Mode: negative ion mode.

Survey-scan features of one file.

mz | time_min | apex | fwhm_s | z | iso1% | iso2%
913.669 | 17.52 | 9.9e1 | 22 | - | - | -
845.605 | 17.54 | 6.8e1 | 5 | - | - | -
669.490 | 17.56 | 1.0e3 | 6 | 1 | 49 | 17
199.807 | 17.57 | 6.8e1 | 3 | - | - | -
859.608 | 17.57 | 6.8e1 | 4 | - | - | -
685.518 | 17.59 | 3.5e2 | 5 | 1 | 50 | 23
134.864 | 17.60 | 2.8e2 | 5 | - | - | -
529.426 | 17.60 | 2.1e2 | 7 | 1 | 43 | -
132.867 | 17.61 | 2.6e2 | 7 | - | - | -
136.863 | 17.61 | 1.1e2 | 7 | - | - | -
874.675 | 17.61 | 1.1e2 | 13 | - | - | -
123.902 | 17.61 | 9.6e1 | 5 | - | - | -
125.901 | 17.61 | 8.4e1 | 5 | - | - | -
1021.716 | 17.62 | 1.0e2 | 7 | - | - | -
902.700 | 17.64 | 2.7e3 | 22 | - | - | -
405.267 | 17.64 | 1.1e2 | 25 | 1 | 22 | -
937.668 | 17.65 | 6.7e1 | 10 | - | - | -
923.673 | 17.66 | 1.1e2 | 21 | - | - | -
919.682 | 17.66 | 7.0e1 | 5 | 1 | 53 | -
765.615 | 17.66 | 6.8e1 | 11 | - | - | -
572.433 | 17.67 | 1.9e2 | 5 | 1 | 49 | -
719.473 | 17.67 | 1.2e2 | 5 | - | - | -
960.670 | 17.67 | 9.2e1 | 18 | - | - | -
901.696 | 17.67 | 4.5e3 | 22 | - | - | -
697.480 | 17.68 | 2.0e3 | 5 | 1 | 48 | -
933.686 | 17.69 | 8.8e1 | 15 | - | - | -
925.671 | 17.69 | 7.0e1 | 11 | - | - | -
903.704 | 17.70 | 9.0e2 | 26 | - | - | -
655.502 | 17.71 | 7.1e1 | 13 | - | - | -
959.668 | 17.72 | 1.2e2 | 19 | - | - | -
263.165 | 17.72 | 8.5e1 | 7 | 1 | 21 | -
904.706 | 17.73 | 2.7e2 | 25 | - | - | -
136.889 | 17.73 | 2.5e2 | 49 | - | - | -
613.427 | 17.74 | 1.1e2 | 8 | - | - | -
961.668 | 17.75 | 8.8e1 | 15 | - | - | -
945.669 | 17.76 | 1.0e2 | 11 | 1 | 58 | -
919.673 | 17.76 | 7.4e1 | 6 | 1 | 56 | -
195.813 | 17.76 | 7.3e1 | 3 | - | - | -
134.889 | 17.77 | 4.2e2 | 54 | 1 | 18 | -
1007.726 | 17.78 | 1.0e2 | 5 | - | - | -
887.685 | 17.78 | 3.2e3 | 9 | 1 | 61 | 19
909.673 | 17.79 | 6.9e1 | 4 | - | - | -
138.865 | 17.82 | 7.9e2 | 2 | - | - | -
140.867 | 17.82 | 4.4e2 | 3 | - | - | -
139.871 | 17.82 | 9.4e1 | 2 | - | - | -
174.827 | 17.83 | 7.1e2 | 3 | - | - | -
316.734 | 17.83 | 2.2e2 | 2 | - | - | -
171.837 | 17.83 | 1.2e2 | 3 | - | - | -
137.874 | 17.83 | 1.2e2 | 3 | - | - | -
173.835 | 17.83 | 1.1e2 | 2 | - | - | -
176.828 | 17.83 | 2.3e2 | 3 | - | - | -
116.926 | 17.84 | 1.5e2 | 5 | - | - | -
127.870 | 17.84 | 1.4e2 | 9 | - | - | -
201.801 | 17.86 | 3.3e2 | 4 | - | - | -
158.845 | 17.86 | 2.0e2 | 3 | - | - | -
166.834 | 17.86 | 1.1e2 | 4 | - | - | -
269.739 | 17.88 | 1.2e2 | 4 | - | - | -
267.743 | 17.88 | 1.1e2 | 5 | - | - | -
271.736 | 17.88 | 6.6e1 | 4 | - | - | -
314.739 | 17.88 | 6.8e1 | 6 | - | - | -
128.878 | 17.91 | 8.5e1 | 7 | - | - | -
126.880 | 17.92 | 1.1e2 | 8 | - | - | -
287.798 | 17.94 | 6.7e1 | 4 | - | - | -
136.872 | 17.94 | 6.8e1 | 8 | - | - | -
297.823 | 17.96 | 8.0e1 | 5 | - | - | -
180.900 | 17.97 | 7.9e1 | 10 | - | - | -
253.838 | 17.98 | 6.6e1 | 8 | - | - | -
146.938 | 17.99 | 8.9e1 | 19 | - | - | -
136.909 | 18.01 | 7.3e1 | 12 | - | - | -
262.855 | 18.01 | 7.3e1 | 5 | - | - | -
173.871 | 18.01 | 6.8e1 | 21 | - | - | -
190.927 | 18.03 | 9.4e1 | 17 | - | - | -
263.865 | 18.03 | 7.8e1 | 5 | - | - | -
307.855 | 18.03 | 7.4e1 | 10 | - | - | -
102.948 | 18.05 | 1.1e2 | 28 | - | - | -
217.862 | 18.05 | 7.3e1 | 16 | - | - | -
262.858 | 18.06 | 8.0e1 | 9 | - | - | -
263.864 | 18.10 | 8.1e1 | 5 | - | - | -
